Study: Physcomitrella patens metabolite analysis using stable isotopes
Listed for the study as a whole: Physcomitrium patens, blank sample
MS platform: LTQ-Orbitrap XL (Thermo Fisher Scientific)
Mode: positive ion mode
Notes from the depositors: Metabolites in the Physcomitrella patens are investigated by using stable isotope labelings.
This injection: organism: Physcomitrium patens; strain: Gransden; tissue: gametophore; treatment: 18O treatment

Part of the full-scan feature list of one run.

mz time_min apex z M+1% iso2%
651.796 5.23 3.9e4 - - -
530.754 5.23 3.9e4 - - -
399.911 5.23 3.6e4 - - -
311.077 5.23 3.1e4 - - -
287.162 5.23 3.1e4 - - -
446.792 5.23 2.4e4 - - -
462.766 5.26 1.3e5 - - -
882.573 5.26 1.2e5 - - -
168.930 5.26 1.2e5 - - -
630.688 5.26 1.1e5 - - -
798.611 5.26 1.1e5 - - -
714.650 5.26 1.1e5 - - -
378.805 5.26 5.7e4 - - -
210.882 5.26 4.4e4 - - -
126.921 5.26 3.2e4 - - -
567.834 5.26 3.0e4 - - -
188.605 5.26 1.6e4 - - -
1121.641 5.26 1.6e4 1 107 -
570.902 5.30 1.2e5 - - -
716.610 5.30 1.2e5 - - -
738.825 5.30 8.8e4 - - -
466.725 5.30 8.5e4 - - -
298.802 5.30 6.7e4 - - -
122.927 5.30 6.4e4 - - -
214.840 5.30 6.2e4 - - -
122.928 5.30 6.2e4 - - -
122.931 5.30 3.8e4 - - -
196.868 5.30 3.2e4 - - -
261.146 5.30 3.1e4 - - -
197.722 5.30 2.6e4 - - -
122.930 5.30 2.5e4 - - -
188.623 5.30 2.4e4 - - -
578.670 5.30 2.1e4 - - -
188.615 5.30 2.0e4 - - -
486.941 5.32 1.3e5 - - -
508.871 5.32 1.2e5 - - -
299.034 5.32 1.2e5 - - -
548.920 5.32 1.0e5 - - -
380.998 5.32 8.7e4 - - -
464.959 5.32 8.2e4 - - -
